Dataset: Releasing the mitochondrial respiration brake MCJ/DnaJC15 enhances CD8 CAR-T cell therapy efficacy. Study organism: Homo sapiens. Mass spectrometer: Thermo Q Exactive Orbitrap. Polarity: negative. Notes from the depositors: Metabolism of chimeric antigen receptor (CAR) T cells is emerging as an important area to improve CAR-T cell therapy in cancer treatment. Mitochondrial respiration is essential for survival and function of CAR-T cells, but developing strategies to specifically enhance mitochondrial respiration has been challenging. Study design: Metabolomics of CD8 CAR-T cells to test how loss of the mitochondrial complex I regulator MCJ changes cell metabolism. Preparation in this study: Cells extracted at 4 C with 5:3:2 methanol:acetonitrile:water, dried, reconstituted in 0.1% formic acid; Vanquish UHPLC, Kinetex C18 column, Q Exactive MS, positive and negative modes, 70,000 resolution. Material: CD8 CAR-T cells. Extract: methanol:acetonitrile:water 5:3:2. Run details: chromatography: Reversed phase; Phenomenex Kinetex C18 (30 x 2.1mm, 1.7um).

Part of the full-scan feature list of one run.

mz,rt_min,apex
412.786,0.22,1.5e5
414.783,0.22,1.4e5
332.798,0.22,1.3e5
178.972,0.22,1.2e5
434.768,0.22,5.6e4
94.924,0.22,9.5e6
268.801,0.22,2.8e6
215.032,0.22,2.4e6
102.955,0.22,2.1e6
270.798,0.22,1.8e6
266.804,0.22,1.7e6
150.886,0.22,9.2e5
152.883,0.22,8.8e5
210.842,0.22,8.7e5
234.868,0.22,8.1e5
208.845,0.22,6.4e5
272.795,0.22,5.9e5
236.866,0.22,5.4e5
292.828,0.22,5.2e5
294.824,0.22,5.1e5
352.783,0.22,5.1e5
326.760,0.22,4.6e5
212.839,0.22,3.9e5
350.786,0.22,3.7e5
410.742,0.22,3.7e5
502.633,0.22,3.6e5
328.757,0.22,3.4e5
444.674,0.22,3.4e5
468.700,0.22,3.2e5
442.677,0.22,3.0e5
330.801,0.22,2.8e5
500.636,0.22,2.6e5
562.588,0.22,2.6e5
560.591,0.22,2.6e5
145.061,0.22,2.6e5
354.780,0.22,2.5e5
470.698,0.22,2.5e5
412.739,0.22,2.3e5
324.762,0.22,2.3e5
528.656,0.22,2.3e5
526.659,0.22,2.2e5
408.745,0.22,2.1e5
446.671,0.22,2.0e5
386.715,0.22,1.9e5
296.821,0.22,1.8e5
330.754,0.22,1.7e5
384.718,0.22,1.7e5
388.760,0.22,1.6e5
472.694,0.22,1.1e5
510.666,0.22,9.2e4
274.792,0.22,9.2e4
386.763,0.22,9.2e4
568.624,0.22,8.4e4
238.863,0.22,8.0e4
390.757,0.22,7.9e4
274.058,0.22,7.9e4
494.723,0.22,4.8e4
284.775,0.22,4.7e4
356.777,0.22,4.5e4
376.810,0.22,4.4e4
392.752,0.22,4.1e4
436.765,0.22,3.7e4
198.088,0.22,3.1e4
332.016,0.22,3.0e4
476.733,0.22,2.9e4
205.017,0.22,2.8e4
318.851,0.22,2.7e4
92.927,0.23,1.3e7
278.830,0.23,8.3e5
276.833,0.23,6.1e5
218.874,0.23,4.9e5
280.827,0.23,4.0e5
118.968,0.23,2.9e5
300.877,0.23,2.4e5
302.874,0.23,2.2e5
292.845,0.23,2.0e5
302.856,0.23,1.8e5
290.848,0.23,1.4e5
304.853,0.23,1.3e5
362.812,0.23,1.2e5
336.788,0.23,1.2e5
294.842,0.23,1.0e5
360.815,0.23,9.9e4
282.824,0.23,9.8e4
232.889,0.23,9.0e4
360.833,0.23,8.6e4
452.706,0.23,7.7e4
420.771,0.23,7.3e4
338.785,0.23,7.1e4
462.735,0.23,7.1e4
334.792,0.23,7.0e4
358.835,0.23,7.0e4
486.779,0.23,6.8e4
203.020,0.23,6.1e4
428.820,0.23,6.0e4
554.767,0.23,5.8e4
496.808,0.23,5.8e4
418.774,0.23,5.8e4
404.776,0.23,5.5e4
464.732,0.23,5.5e4
544.737,0.23,5.3e4
258.913,0.23,5.0e4
396.744,0.23,4.4e4
174.930,0.23,4.4e4
520.694,0.23,4.3e4
222.915,0.23,4.1e4
430.799,0.23,4.0e4
552.769,0.23,4.0e4
364.809,0.23,3.9e4
522.691,0.23,3.4e4
382.879,0.23,3.0e4
474.760,0.23,2.9e4
276.055,0.23,2.6e4
316.871,0.23,2.4e4
104.034,0.23,2.2e4
104.952,0.24,1.7e6
126.904,0.24,1.0e6
116.971,0.24,8.2e5
228.902,0.24,5.8e5
288.859,0.24,5.1e5
286.862,0.24,4.9e5
220.871,0.24,4.7e5
244.897,0.24,4.3e5
179.055,0.24,4.0e5
164.956,0.24,3.9e5
296.890,0.24,3.8e5
230.900,0.24,3.4e5
252.947,0.24,3.1e5
170.943,0.24,2.9e5
254.926,0.24,2.9e5
310.906,0.24,2.8e5
160.914,0.24,2.5e5
298.887,0.24,2.3e5
242.918,0.24,2.2e5
312.903,0.24,1.7e5
162.911,0.24,1.6e5
240.928,0.24,1.5e5
312.885,0.24,1.5e5
290.856,0.24,1.5e5
222.868,0.24,1.4e5
82.953,0.24,1.4e5
246.894,0.24,1.4e5
244.915,0.24,1.3e5
184.959,0.24,1.1e5
254.944,0.24,1.0e5
378.893,0.24,1.0e5
368.864,0.24,9.2e4
172.940,0.24,9.2e4
346.817,0.24,8.9e4
334.950,0.24,8.8e4
356.846,0.24,8.6e4
370.844,0.24,8.5e4
354.849,0.24,8.2e4
225.061,0.24,8.1e4
344.820,0.24,7.8e4
370.862,0.24,7.6e4
304.871,0.24,7.4e4
324.922,0.24,7.1e4
79.955,0.24,7.1e4
118.050,0.24,6.2e4
446.881,0.24,6.2e4
181.071,0.24,6.1e4
380.890,0.24,6.0e4
436.852,0.24,5.9e4
366.875,0.24,5.7e4
392.909,0.24,5.3e4
438.848,0.24,5.3e4
472.763,0.24,5.2e4
372.841,0.24,5.0e4
108.901,0.24,4.9e4
504.840,0.24,4.2e4
460.896,0.24,4.1e4
186.956,0.24,4.1e4
456.910,0.24,4.0e4
494.810,0.24,3.9e4
586.842,0.24,3.9e4
480.795,0.24,3.9e4
394.906,0.24,3.8e4
588.839,0.24,3.7e4
448.878,0.24,3.5e4
438.832,0.24,3.4e4
110.898,0.24,3.4e4
646.798,0.24,3.2e4
644.800,0.24,3.2e4
336.947,0.24,3.2e4
518.855,0.24,3.1e4
596.870,0.24,3.1e4
131.034,0.24,2.9e4
124.006,0.24,2.6e4
462.893,0.24,2.5e4
237.091,0.24,1.0e7
295.050,0.24,2.5e6
305.079,0.24,1.7e6
238.931,0.24,4.5e5
319.094,0.24,2.8e5
497.172,0.24,2.2e5
180.972,0.24,2.2e5
353.009,0.24,2.1e5
320.935,0.24,2.1e5
262.976,0.24,2.0e5
248.960,0.24,2.0e5
306.919,0.24,1.9e5
71.012,0.24,1.9e5
412.965,0.24,1.5e5
194.988,0.24,1.4e5
410.967,0.24,1.3e5
363.038,0.24,1.3e5
431.025,0.24,1.2e5
420.996,0.24,1.1e5
470.923,0.24,1.0e5
119.034,0.24,1.0e5
330.964,0.24,9.4e4
186.938,0.24,8.8e4
388.922,0.24,8.5e4
316.948,0.24,8.2e4
364.878,0.24,8.1e4
422.993,0.24,7.8e4
322.914,0.24,7.5e4
468.926,0.24,6.7e4
480.952,0.24,6.4e4
488.984,0.24,6.3e4
478.955,0.24,6.3e4
344.979,0.24,6.3e4
322.931,0.24,6.2e4
472.920,0.24,6.1e4
85.028,0.24,6.0e4
528.883,0.24,5.9e4
308.916,0.24,5.5e4
380.873,0.24,5.2e4
143.034,0.24,5.2e4
98.950,0.24,4.7e4
414.961,0.24,4.7e4
365.034,0.24,4.7e4
538.911,0.24,4.6e4
402.938,0.24,4.6e4
336.930,0.24,3.8e4
433.022,0.24,3.7e4
232.944,0.24,3.6e4
213.049,0.24,3.1e4
514.868,0.24,3.0e4
502.999,0.24,2.9e4
570.986,0.24,2.8e4
260.872,0.24,2.3e4
532.923,0.24,2.1e4
494.949,0.24,1.7e4
112.984,0.25,3.7e6
100.945,0.25,2.5e6
157.011,0.25,2.4e5
87.007,0.25,1.0e5
359.030,0.25,8.9e4
387.082,0.25,5.6e4
98.951,0.25,5.0e4
311.024,0.25,5.0e4
455.069,0.25,4.7e4
445.041,0.25,4.6e4
98.944,0.25,4.4e4
472.967,0.25,4.3e4
513.028,0.25,3.4e4
84.989,0.25,3.3e4
357.002,0.25,3.1e4
474.964,0.25,2.7e4
127.000,0.26,2.4e6
128.034,0.26,5.1e5
146.982,0.26,3.7e5
373.066,0.26,1.4e5
357.050,0.26,1.3e5
148.979,0.26,1.3e5
90.026,0.26,1.2e5
276.992,0.26,8.9e4
415.009,0.26,8.4e4
268.942,0.26,7.0e4
154.061,0.26,6.3e4
171.026,0.26,5.5e4
358.995,0.26,4.0e4
377.053,0.26,3.9e4
348.966,0.26,3.6e4
417.006,0.26,3.4e4
416.954,0.26,2.6e4
98.952,0.26,2.4e4
89.026,0.26,1.8e4
126.030,0.26,1.6e4
141.016,0.26,1.7e6
68.994,0.26,4.0e5
116.070,0.26,3.7e5
209.004,0.26,7.2e4
291.007,0.26,5.5e4
223.019,0.26,4.5e4
282.958,0.26,3.2e4
114.055,0.26,3.1e4
231.063,0.26,2.5e4
335.068,0.26,2.5e4
99.005,0.26,1.4e4
284.916,0.26,1.2e4
134.893,0.27,2.0e5
165.836,0.27,1.2e5
163.839,0.27,1.1e5
131.081,0.27,6.0e4
136.890,0.27,5.6e4
154.918,0.27,5.1e4
211.929,0.27,4.9e4
178.942,0.27,4.0e4
192.958,0.27,3.9e4
186.929,0.27,3.0e4
189.863,0.27,2.7e4
187.884,0.27,2.6e4
153.923,0.27,2.5e4
176.935,0.27,2.4e4
135.894,0.27,2.1e4
241.091,0.27,1.9e4
210.931,0.27,1.8e4
194.946,0.27,1.7e4
180.939,0.27,1.6e4
213.926,0.27,1.5e4
142.974,0.27,1.4e4
150.909,0.27,1.4e4
197.913,0.27,1.3e4
284.990,0.27,1.2e4
194.955,0.27,1.1e4
164.926,0.27,1.0e4
96.959,0.28,7.3e5
173.103,0.28,1.8e5
220.887,0.28,1.3e5
145.097,0.28,9.3e4
222.884,0.28,8.5e4
234.923,0.28,8.1e4
167.020,0.28,5.2e4
98.954,0.28,3.0e4
236.921,0.28,2.8e4
303.961,0.28,1.2e4
289.945,0.28,9.5e3
255.107,0.28,7.8e3
158.977,0.28,7.4e3
281.895,0.28,6.1e3
201.025,0.29,1.2e5
187.009,0.29,1.2e5
172.993,0.29,4.3e4
155.873,0.29,3.8e4
213.908,0.29,3.5e4
164.038,0.29,2.9e4
159.014,0.29,2.2e4
212.910,0.29,2.2e4
157.871,0.29,2.0e4
155.902,0.29,1.6e4
111.019,0.29,1.3e4
144.998,0.29,1.2e4
178.959,0.29,8.9e3
168.920,0.29,8.6e3
302.963,0.29,7.3e3
149.046,0.29,7.3e3
240.943,0.29,6.8e3
100.039,0.29,6.2e3
288.948,0.29,5.9e3
193.926,0.29,5.8e3
198.894,0.29,4.9e3
338.988,0.29,4.1e3
275.929,0.29,4.0e3
159.029,0.29,3.5e3
217.002,0.30,4.3e5
202.987,0.30,4.3e5
188.971,0.30,1.9e5
115.919,0.30,1.3e5
132.867,0.30,4.1e4
174.991,0.30,2.9e4
160.976,0.30,2.6e4
242.966,0.30,1.6e4
136.862,0.30,1.2e4
244.965,0.30,1.0e4
206.980,0.30,9.1e3
146.960,0.30,8.5e3
254.959,0.30,8.3e3
300.930,0.30,5.2e3
226.953,0.30,5.2e3
231.978,0.30,4.0e3
314.946,0.30,3.6e3
130.086,0.31,2.8e6
180.066,0.31,7.7e5
235.973,0.31,7.1e5
234.975,0.31,5.8e5
177.967,0.31,3.7e5
174.954,0.31,1.8e5
221.957,0.31,1.3e5
135.030,0.31,1.2e5
115.039,0.31,7.8e4
163.951,0.31,7.8e4
198.074,0.31,7.8e4
220.960,0.31,6.8e4
160.938,0.31,4.3e4
207.942,0.31,3.7e4
191.983,0.31,3.4e4
240.969,0.31,3.3e4
137.034,0.31,3.3e4
238.968,0.31,3.2e4
89.924,0.31,3.1e4
90.932,0.31,3.1e4
170.832,0.31,3.0e4
176.969,0.31,2.9e4
134.864,0.31,2.7e4
91.930,0.31,2.5e4
90.922,0.31,2.2e4
106.927,0.31,2.0e4
